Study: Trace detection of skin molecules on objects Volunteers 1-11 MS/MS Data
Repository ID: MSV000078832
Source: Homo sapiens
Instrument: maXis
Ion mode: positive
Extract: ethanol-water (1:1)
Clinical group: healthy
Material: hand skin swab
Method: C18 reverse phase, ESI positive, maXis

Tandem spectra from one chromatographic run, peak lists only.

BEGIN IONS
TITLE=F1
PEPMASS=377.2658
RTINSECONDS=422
89.0565 16
119.0748 15
161.1019 20
165.1254 17
195.1165 15
206.1233 16
211.1968 14
244.1502 17
273.0716 14
273.1801 14
284.2397 19
297.1930 16
298.1744 12
304.1350 20
307.8856 12
319.2858 12
323.3894 17
333.2236 15
345.2236 14
348.1974 17
354.1607 16
357.2967 16
363.1817 16
368.2593 20
375.2321 18
375.2623 12
375.3078 11
377.2661 100
END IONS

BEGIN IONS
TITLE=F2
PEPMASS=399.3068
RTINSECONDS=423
116.1050 15
120.0861 14
129.0550 13
142.9366 10
163.1532 12
165.1637 9
185.0283 14
229.0877 9
242.9676 11
267.0382 12
269.0898 17
285.1867 15
286.1845 8
286.7500 13
296.2851 10
299.1850 9
324.0621 15
330.3182 9
341.1743 17
380.3878 11
381.3038 9
397.2011 15
397.2584 11
397.2980 16
397.3416 9
397.3694 9
397.4566 9
399.3098 100
END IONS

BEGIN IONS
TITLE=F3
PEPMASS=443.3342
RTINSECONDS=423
81.0504 9
105.0510 12
150.1421 9
165.1561 11
203.0849 10
203.1048 12
207.0981 10
209.1870 10
229.1629 10
230.2240 12
237.2263 12
273.0782 12
285.2499 9
299.2527 19
311.2953 13
312.2844 9
317.1854 14
318.2596 11
321.2577 10
329.2008 10
345.1866 11
363.7694 10
389.3077 12
405.1173 16
441.2855 15
441.3224 15
441.3294 11
443.3316 100
END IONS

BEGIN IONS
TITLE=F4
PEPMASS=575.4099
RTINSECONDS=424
80.0579 11
111.0815 8
142.9984 8
171.1209 8
221.1058 11
255.2181 7
277.1589 11
285.1770 12
290.1684 9
303.1796 7
304.1989 8
318.2240 7
326.2066 9
333.1183 8
349.1963 8
350.2340 9
377.1419 7
380.3063 7
394.2473 10
397.3693 7
414.3978 8
459.3073 7
460.2242 9
495.3910 7
565.2015 9
573.3656 13
573.3929 9
575.4130 100
END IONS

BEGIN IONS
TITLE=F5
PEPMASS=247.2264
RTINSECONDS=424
103.0728 8
123.1170 22
135.0511 54
136.0707 26
137.0934 24
149.0595 26
165.0181 25
212.1401 51
212.2589 11
221.1472 32
223.1511 35
229.2159 100
230.2269 24
END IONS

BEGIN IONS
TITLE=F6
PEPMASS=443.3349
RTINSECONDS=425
81.0701 6
88.0757 7
90.9698 7
116.1157 6
127.1483 6
156.1100 8
205.0937 6
217.0962 8
231.1060 6
245.1145 6
296.0249 7
297.2101 6
297.6869 10
299.2594 8
312.2966 12
326.7277 7
351.3478 7
369.1911 7
377.2650 6
378.2611 6
381.1717 6
404.3578 6
405.1242 9
415.1958 6
421.1459 6
441.2927 11
441.4122 6
443.3335 100
END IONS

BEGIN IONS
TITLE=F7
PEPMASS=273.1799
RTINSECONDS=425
107.1364 8
111.1150 19
113.1325 31
146.8508 9
188.1634 21
212.2154 18
213.2191 23
215.0993 24
230.2058 26
231.2178 6
232.9267 32
248.2351 17
250.2352 24
255.2022 16
271.1490 14
273.1818 100
END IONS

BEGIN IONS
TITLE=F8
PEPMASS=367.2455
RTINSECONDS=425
99.0838 10
113.9591 6
124.9377 7
127.1124 9
131.0827 16
142.9422 12
144.9385 7
163.1481 5
190.9977 6
193.0896 9
200.1479 7
201.1480 7
251.0475 8
257.1396 9
292.0415 6
294.9548 9
297.1689 8
303.1438 6
303.1853 12
308.2032 7
344.1785 6
345.2198 6
347.1552 6
365.1364 8
365.2104 6
365.2612 12
365.7346 8
367.2462 100
END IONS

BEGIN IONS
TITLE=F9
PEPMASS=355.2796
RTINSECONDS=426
109.0574 9
109.0969 9
111.0395 8
116.0964 8
121.0987 18
147.0798 13
161.1308 10
163.1462 8
166.0995 11
167.1043 11
189.1195 8
191.1434 11
194.1440 10
213.1377 11
241.2129 10
243.0543 9
263.2326 14
277.2714 11
296.2405 9
303.1810 18
321.1471 10
331.2994 17
333.2106 9
337.2729 16
353.1582 24
353.2649 27
353.3473 9
355.2813 100
END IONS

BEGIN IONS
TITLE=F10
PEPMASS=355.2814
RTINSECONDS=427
77.0052 10
95.0851 12
97.1018 12
99.0402 9
111.1170 10
121.0972 10
141.1350 12
147.1086 11
155.1395 10
159.1111 9
166.0956 20
177.1703 12
181.0859 11
184.8549 11
194.1245 9
245.2273 20
253.2422 11
256.9716 10
285.1700 12
303.1825 11
313.3323 11
331.3034 15
334.0406 10
337.2069 10
337.2807 10
353.1550 10
353.3336 12
355.2811 100
END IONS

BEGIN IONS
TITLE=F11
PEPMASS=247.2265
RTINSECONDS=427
130.0645 25
135.0496 100
136.0752 27
186.1335 29
188.0923 16
203.1385 47
212.1486 25
212.2616 21
220.0481 17
221.1441 31
225.9913 7
229.2204 73
230.0849 20
230.2084 27
233.0357 19
END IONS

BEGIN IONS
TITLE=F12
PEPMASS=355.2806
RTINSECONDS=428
99.0620 11
111.0792 9
127.1526 13
131.0963 9
137.0956 10
147.1159 12
152.0831 9
156.9957 10
166.0952 9
195.1011 10
197.1148 10
245.2301 13
253.8914 10
263.2393 11
264.2404 10
268.1929 10
285.3066 10
303.1832 22
315.2963 10
330.0720 9
331.1859 11
331.3041 10
338.3400 13
347.1844 11
353.1920 9
353.2774 11
353.3157 12
355.2808 100
END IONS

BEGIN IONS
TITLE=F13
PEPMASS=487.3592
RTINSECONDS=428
93.0780 15
113.0943 16
140.9200 15
171.1051 13
174.0969 14
188.0786 12
201.1252 17
201.2409 14
233.1602 12
264.0174 13
269.1938 18
275.1259 15
344.1781 15
355.3365 14
363.2949 13
378.2529 12
439.2207 15
443.3276 15
462.2479 12
464.3931 16
466.2680 13
467.3036 13
473.3378 12
484.7470 12
485.1072 30
485.2482 13
485.3537 16
487.3584 100
END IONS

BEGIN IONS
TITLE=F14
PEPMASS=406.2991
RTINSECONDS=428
124.0854 18
136.0728 12
137.0047 10
140.0388 100
141.0346 9
141.0523 14
143.0483 12
145.9242 12
156.9783 12
201.1450 14
247.1580 11
273.1797 11
285.1521 12
293.1571 19
321.1467 10
326.2925 15
335.3395 12
341.0342 16
358.3270 11
363.0448 12
366.7604 13
367.1856 48
367.2441 12
368.2474 11
372.3003 12
403.2462 11
404.3293 11
406.3001 37
END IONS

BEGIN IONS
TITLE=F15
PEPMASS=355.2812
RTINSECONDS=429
97.0513 10
97.1061 9
112.0267 12
121.1017 9
149.1348 10
168.0750 9
179.1817 9
195.1707 10
212.8301 10
215.0293 10
229.9705 9
263.2369 21
267.1584 14
282.2747 9
285.1800 9
295.2828 9
303.1834 13
307.2576 10
314.2556 10
329.0434 10
331.2964 16
331.3636 9
333.2271 11
335.3180 9
337.2693 19
353.2704 36
353.3148 11
355.2821 100
END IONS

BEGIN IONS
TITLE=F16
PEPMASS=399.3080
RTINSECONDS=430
111.8836 7
121.1017 7
123.1214 7
124.1121 10
133.0713 6
135.0587 10
154.9096 8
167.0014 6
185.8651 7
186.0712 8
258.1464 7
265.2277 6
267.9815 7
281.1031 6
289.2510 6
290.1785 8
299.2262 6
310.3039 8
319.2608 6
339.2958 6
350.7366 11
356.7344 8
383.3414 6
388.2440 6
390.3003 10
397.1735 9
397.2809 7
399.3087 100
END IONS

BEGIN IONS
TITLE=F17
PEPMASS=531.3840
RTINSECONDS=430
104.0443 9
171.1001 16
184.0582 8
206.1146 8
208.1240 10
243.1598 8
245.1300 8
270.9787 9
277.1423 8
279.2388 9
289.1326 10
300.2454 11
305.7360 9
359.2391 9
409.7709 9
433.1611 18
433.2228 8
440.8148 8
458.7235 9
463.1986 9
503.3536 10
507.9826 9
526.1307 11
529.3444 12
529.4159 9
529.8004 9
529.8736 9
531.3858 100
END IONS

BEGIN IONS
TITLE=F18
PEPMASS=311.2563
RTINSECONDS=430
109.0595 14
109.0990 14
118.9597 7
123.1170 17
145.0176 7
167.1403 10
195.1679 15
237.1435 11
265.7365 18
266.3139 14
267.1600 13
273.1668 15
274.2395 19
275.2862 16
275.6939 14
275.8624 6
276.0937 7
276.1862 9
279.9871 11
285.1741 17
293.2800 28
294.2856 14
303.1843 23
303.3481 6
304.1904 9
309.1334 13
309.2061 20
311.2594 100
END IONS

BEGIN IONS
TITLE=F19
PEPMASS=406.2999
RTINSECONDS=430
108.0297 14
140.0367 100
140.0700 14
141.0385 15
142.0314 18
142.9437 16
144.0645 20
149.0255 19
161.1372 20
170.9752 17
171.1183 16
171.1417 18
173.0830 13
229.2050 14
241.1419 18
267.1552 15
267.1942 16
289.2645 14
297.2478 19
304.1731 14
340.3114 15
362.3141 14
364.1715 24
367.1825 15
367.2431 16
385.9276 15
404.2913 15
406.2961 37
END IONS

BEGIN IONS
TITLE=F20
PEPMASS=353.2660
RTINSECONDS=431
99.1135 15
111.1161 22
134.9731 19
142.1078 15
143.1077 15
147.1159 18
150.0128 17
151.0645 16
154.0961 21
160.0357 16
166.0882 17
179.0735 15
182.1017 14
194.0829 17
195.1002 32
199.0238 16
226.2246 17
237.1587 19
239.1476 17
250.1626 17
263.2340 16
285.1824 28
303.1802 17
331.3018 34
338.3373 29
348.0559 14
349.3224 17
353.2671 100
END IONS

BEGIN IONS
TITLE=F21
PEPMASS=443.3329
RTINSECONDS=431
154.0887 6
157.0842 8
172.0587 8
181.1555 6
185.9165 7
189.0892 7
199.1416 9
221.1411 9
223.0380 8
223.1212 9
285.2193 7
297.2784 6
299.2747 11
302.1367 7
304.1763 7
308.6919 10
330.6903 7
336.3346 7
362.7948 9
378.3846 7
397.1928 8
398.4084 7
415.1873 7
415.2156 8
426.3204 7
441.2208 14
441.3215 14
443.3336 100
END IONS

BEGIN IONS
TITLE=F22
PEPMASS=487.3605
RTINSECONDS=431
88.0439 8
129.0503 6
155.1422 6
161.1295 8
191.1240 7
230.2237 7
235.1262 7
243.8051 9
248.7490 8
251.0673 8
262.1400 7
265.2242 8
267.1647 7
269.1090 8
285.1387 6
313.2654 8
353.2401 8
379.2516 8
383.1971 7
417.1917 6
425.3067 7
437.2639 7
444.2434 7
449.0623 6
449.3869 9
466.2638 8
484.2656 6
487.3604 100
END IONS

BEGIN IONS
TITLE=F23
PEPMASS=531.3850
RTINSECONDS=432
145.0893 12
158.9581 13
260.1248 17
285.1522 13
306.2124 13
307.0831 17
329.2091 12
329.2451 12
335.1721 12
372.6804 13
387.2646 12
403.2823 12
416.7774 16
417.7118 12
433.2308 13
452.4149 12
462.0988 16
486.2240 11
504.3401 14
504.8358 14
512.3126 13
527.9795 19
528.3377 15
528.4152 11
529.2553 12
529.3649 26
529.4383 13
531.3846 100
END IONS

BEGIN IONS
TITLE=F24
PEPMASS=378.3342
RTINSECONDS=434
121.0841 4
158.9582 6
158.9933 4
187.1498 4
191.1763 5
195.1151 6
198.1074 5
199.1670 4
242.1187 4
247.1550 4
249.1853 6
254.0279 4
254.1832 6
283.1106 4
286.7330 4
295.2007 5
307.8330 5
309.1290 4
310.7432 4
311.1806 4
329.1984 6
331.2223 5
352.7545 5
366.2733 4
369.2215 5
369.7109 4
376.8079 5
378.3331 100
END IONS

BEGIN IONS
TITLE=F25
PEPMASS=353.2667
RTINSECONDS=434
95.0145 15
99.0640 12
113.0944 14
121.0985 12
124.0522 12
127.0922 12
128.1077 15
133.0988 11
139.0330 13
152.0826 13
153.0462 12
181.0806 20
189.1659 15
239.2184 11
245.2265 12
250.9340 16
254.2498 13
275.2779 11
283.1976 11
289.1088 14
303.1880 13
303.3134 13
311.1800 14
331.1572 12
335.3033 11
338.3411 83
341.7547 12
353.2643 100
END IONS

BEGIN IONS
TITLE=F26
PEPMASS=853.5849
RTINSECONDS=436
134.0921 5
135.0426 4
184.0746 5
243.1724 5
299.1948 5
311.2522 4
331.2230 5
355.2660 5
364.2706 4
378.3350 6
383.2134 5
389.3622 5
394.3425 5
441.3458 4
465.3118 7
479.3129 5
480.3398 4
488.3499 4
519.3376 4
521.1568 4
616.3895 4
809.0225 6
810.0053 5
851.5084 5
851.5729 4
851.5966 7
851.9759 5
853.5875 100
END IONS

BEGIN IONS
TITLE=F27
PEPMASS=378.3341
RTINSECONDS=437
79.0522 3
94.0247 3
184.1665 5
209.0781 3
222.1484 2
233.9116 4
235.2397 5
289.2609 6
293.1778 11
294.1879 4
311.1931 20
312.1865 8
313.2064 4
315.2972 3
317.2886 3
322.6714 4
329.1958 4
330.1706 3
331.2231 4
334.8890 2
335.2021 3
335.2276 3
357.2032 5
363.2884 4
374.7422 2
374.8924 3
376.2684 5
378.3352 100
END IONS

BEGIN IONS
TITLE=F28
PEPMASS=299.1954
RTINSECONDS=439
84.0847 17
89.0584 15
93.0666 16
94.0728 17
109.0991 15
152.0809 13
155.1078 16
155.1524 24
157.1606 12
213.1583 7
213.9263 17
219.2085 12
225.2777 15
237.2234 16
255.1897 12
265.2571 11
280.0373 12
282.2883 11
282.3117 5
297.2961 13
299.1982 100
END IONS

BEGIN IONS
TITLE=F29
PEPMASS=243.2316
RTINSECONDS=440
93.0666 21
94.0632 6
95.0844 25
97.0964 22
101.0576 21
103.0648 24
109.0991 16
111.1151 20
115.0744 20
124.1211 21
129.1205 13
130.0034 17
135.1120 14
151.1479 23
154.1309 16
157.1630 8
182.2335 7
185.1555 19
197.0034 19
203.0312 18
203.0822 15
204.1407 13
206.1748 23
217.0172 19
226.2279 20
227.1143 25
243.2302 100
END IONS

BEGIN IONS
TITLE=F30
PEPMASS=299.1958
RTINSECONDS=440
94.0747 13
96.0878 15
127.1058 6
134.8231 21
135.1166 11
136.1171 17
141.0856 20
142.1602 15
147.1137 11
149.1422 19
167.1455 14
179.8091 14
184.1042 9
187.1636 12
207.1955 4
220.2196 16
237.2203 17
237.7996 10
238.2077 10
239.1787 7
239.2925 7
240.0839 10
253.2489 13
257.2603 17
282.9871 11
283.2546 13
297.1760 17
299.1961 100
END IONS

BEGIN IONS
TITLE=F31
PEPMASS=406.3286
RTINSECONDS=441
97.0964 8
109.1012 7
140.0381 41
141.0383 8
192.9820 10
227.1833 9
231.0820 9
239.8405 7
256.8732 8
263.1977 9
281.1734 8
281.2167 13
299.1836 11
299.2815 7
309.2833 10
317.2060 9
329.2133 11
346.8924 8
349.0145 9
359.2319 9
359.8391 11
360.3232 19
361.3390 14
367.2451 7
387.3241 9
393.2177 8
404.3023 8
406.3306 100
END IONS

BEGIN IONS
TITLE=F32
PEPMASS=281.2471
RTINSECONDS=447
97.0658 56
97.1015 86
109.0699 37
109.1000 64
111.1174 100
121.1034 44
123.0950 34
129.0859 40
149.1316 49
153.1312 69
153.1595 44
155.1065 39
157.1288 40
161.1246 34
163.1471 42
170.1519 42
175.1485 71
179.1376 69
193.1598 65
197.1625 36
211.1679 60
221.2259 34
225.1846 34
263.2374 81
263.2632 60
264.2490 48
265.2585 53
281.2482 71
END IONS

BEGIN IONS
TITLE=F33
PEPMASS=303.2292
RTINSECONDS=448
89.0640 28
107.0677 52
108.0752 13
176.1818 23
185.1527 19
206.0091 26
215.0581 33
227.2191 27
233.9660 24
237.9222 22
238.1708 22
239.0863 33
241.1018 24
253.0843 24
259.1541 11
280.7065 32
288.0886 22
290.7176 29
301.1568 24
301.2083 18
303.2304 100
END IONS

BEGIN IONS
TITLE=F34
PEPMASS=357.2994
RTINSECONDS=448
81.0683 23
95.0848 26
99.0799 23
101.0595 25
111.1182 43
117.0585 26
121.1033 42
122.0996 23
135.1154 33
143.1460 30
185.1554 22
233.2364 30
247.2365 38
265.2549 77
266.2559 47
310.3135 28
310.3403 28
317.1606 25
332.3021 28
338.3360 33
339.2968 100
339.3377 43
340.2928 26
341.2772 24
342.2736 26
347.6854 30
350.2490 26
355.2603 97
END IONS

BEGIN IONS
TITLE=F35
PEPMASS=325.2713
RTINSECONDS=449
88.9308 4
97.1022 4
98.9829 4
103.8537 2
113.0542 3
122.0622 4
123.1192 3
165.9288 5
179.1055 4
195.1346 3
197.1596 5
197.1931 4
249.2544 2
249.8954 2
263.7268 3
268.1150 2
299.2089 5
317.1994 2
317.9330 1
318.1991 3
323.2497 3
323.3039 4
325.2710 100
END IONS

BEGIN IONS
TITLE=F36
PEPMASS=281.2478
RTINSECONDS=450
95.0863 46
97.0997 57
109.1028 40
111.1186 56
112.1151 40
115.0743 43
125.0911 38
125.1321 39
133.1034 61
140.1256 45
147.1148 64
148.1237 43
149.1372 50
153.1282 66
179.1420 50
181.1556 44
183.0746 43
193.1595 43
203.1812 43
217.9262 38
221.1856 40
225.2213 42
226.1918 58
243.2293 100
245.2230 80
249.0002 50
263.2354 57
281.2515 65
END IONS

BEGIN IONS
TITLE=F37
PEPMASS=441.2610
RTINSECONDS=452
97.0690 13
109.0949 13
121.0974 13
155.0657 10
187.1018 10
199.0663 13
258.1435 11
259.1735 14
271.1231 12
271.2265 15
285.2400 11
311.2847 11
314.1291 10
321.2151 13
326.2716 11
339.2318 10
339.7177 14
340.2347 11
341.2774 10
361.3233 12
385.3421 16
399.2273 12
407.3423 10
411.7666 12
423.3082 11
438.7767 15
439.3112 15
441.2606 100
END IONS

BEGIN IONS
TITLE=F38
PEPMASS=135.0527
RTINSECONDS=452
107.0748 25
111.8669 37
135.0558 100
END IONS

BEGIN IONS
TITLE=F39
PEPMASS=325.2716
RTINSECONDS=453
107.0789 3
110.1027 6
114.0399 11
143.1461 9
157.1232 3
204.1835 6
211.1594 2
223.1038 8
279.2358 9
281.2268 13
285.3106 7
291.2742 7
301.0458 12
303.2688 11
308.2664 6
309.0910 6
310.2985 10
322.9249 6
325.2710 100
END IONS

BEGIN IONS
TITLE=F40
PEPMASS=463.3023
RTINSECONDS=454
153.0464 17
159.0838 12
177.1098 12
183.1045 11
189.1197 11
197.1375 15
210.1260 16
215.0558 11
235.7920 14
258.2426 13
297.2070 12
311.2537 11
316.2052 12
325.2098 14
346.7036 11
397.2865 18
420.2244 13
426.1118 13
430.3469 12
437.2939 13
438.2385 13
450.2567 13
460.3557 15
460.3868 12
461.3190 22
461.3317 11
461.3515 21
463.3005 100
END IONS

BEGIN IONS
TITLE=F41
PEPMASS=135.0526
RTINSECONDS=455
108.0464 22
135.0530 100
END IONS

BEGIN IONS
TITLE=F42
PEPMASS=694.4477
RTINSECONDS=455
117.0909 6
144.0733 6
177.1178 5
187.0984 6
191.1079 6
243.1508 7
279.1694 6
289.1567 6
292.9161 6
305.1317 7
318.2280 7
339.2194 6
366.2169 6
394.4138 6
425.2910 7
428.7765 6
527.8436 6
631.5671 5
658.8564 6
680.9341 8
684.3795 6
691.4904 17
691.8243 6
691.9655 8
692.0650 7
692.4242 12
692.4611 13
694.4427 100
END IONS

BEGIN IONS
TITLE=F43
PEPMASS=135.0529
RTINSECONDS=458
117.8843 21
117.9599 15
120.0667 22
135.0527 100
END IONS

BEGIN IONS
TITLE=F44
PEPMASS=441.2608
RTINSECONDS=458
93.0706 21
125.1337 21
145.0993 19
149.0234 19
157.0511 18
179.1459 23
187.0945 16
188.1011 19
188.1283 23
203.1278 24
205.9495 16
218.1588 17
219.1911 19
239.2430 22
259.2410 19
276.0249 17
324.3134 23
329.2498 17
350.3018 16
359.2286 20
377.2066 20
396.9460 19
408.3559 18
427.3613 18
439.2409 22
439.3245 30
439.3675 18
441.2614 100
END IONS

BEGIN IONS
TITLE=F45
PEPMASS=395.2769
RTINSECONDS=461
99.0800 11
112.0458 11
140.9534 11
169.0461 10
173.1198 12
175.0071 11
175.1618 11
183.1718 8
185.1204 9
189.0048 12
197.0063 11
205.1309 12
301.2080 7
307.2406 13
325.2055 11
331.1758 12
331.2047 8
332.2045 9
349.1784 10
354.1984 7
354.3182 8
357.1992 9
369.2030 13
372.2128 12
381.3546 11
393.2927 7
393.3282 8
395.2740 100
END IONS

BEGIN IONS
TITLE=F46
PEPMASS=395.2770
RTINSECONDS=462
91.0516 7
98.0671 7
127.1082 7
140.8709 6
141.0173 9
174.9908 9
187.1094 7
189.0132 11
197.2047 8
201.1512 7
202.1510 9
209.0838 8
219.1969 8
256.0613 6
301.2083 7
313.2065 8
323.2933 7
331.1724 7
347.1892 8
354.2810 11
355.3413 9
372.2108 10
376.3109 7
380.3225 7
393.1964 8
393.3215 7
393.3995 9
395.2791 100
END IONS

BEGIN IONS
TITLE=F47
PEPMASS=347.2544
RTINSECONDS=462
85.1092 17
97.1044 12
113.0608 11
135.1121 10
187.0659 11
192.2177 12
200.0695 8
241.0034 15
250.7708 13
254.2631 12
289.2448 17
301.2290 12
307.1885 9
313.2205 14
321.6683 6
325.2345 12
328.2544 9
345.2004 16
345.2112 9
345.2303 11
345.2393 17
347.2567 100
END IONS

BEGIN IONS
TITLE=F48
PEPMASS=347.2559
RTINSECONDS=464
90.9794 7
97.8780 9
126.1345 10
140.0387 7
149.1349 5
173.1486 8
200.1171 8
209.7802 8
217.1902 6
249.1103 6
250.7989 3
261.1785 1
301.1320 7
327.2963 8
328.2937 15
329.2422 7
331.2408 8
336.7585 8
339.2229 6
343.0138 6
343.6661 6
345.2275 6
345.2534 9
347.2542 100
END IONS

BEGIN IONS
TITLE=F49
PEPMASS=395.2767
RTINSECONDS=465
125.0624 6
143.1199 8
145.1016 5
162.9883 5
168.8264 7
173.1172 7
177.0066 8
183.0211 7
183.0561 8
189.1608 6
196.1029 5
261.1240 6
282.1248 5
285.2401 6
299.7842 5
315.3005 5
323.3110 6
331.1722 9
331.2229 6
333.2312 8
334.1751 6
349.1913 8
350.3722 6
357.1317 6
372.2029 10
373.0038 5
393.2336 6
395.2774 100
END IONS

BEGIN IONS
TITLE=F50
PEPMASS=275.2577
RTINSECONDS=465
89.0622 39
103.0689 37
117.0973 22
118.0959 43
163.1432 18
173.1513 43
192.1844 34
198.1862 38
201.7693 47
237.2296 45
257.2469 100
258.2503 34
273.2724 21
END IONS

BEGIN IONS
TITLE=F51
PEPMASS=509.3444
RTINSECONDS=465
97.0651 10
97.1023 17
103.0770 9
157.9370 10
188.1009 11
195.0626 11
197.0831 10
210.1145 10
215.1608 10
219.0378 11
239.2331 33
245.1459 10
257.2478 24
271.2378 12
275.2783 9
276.1469 9
313.2698 10
335.2566 12
344.2564 11
371.1546 10
395.2770 17
396.2739 17
421.2689 10
438.3802 10
452.3060 10
507.3416 11
507.3524 23
509.3427 100
END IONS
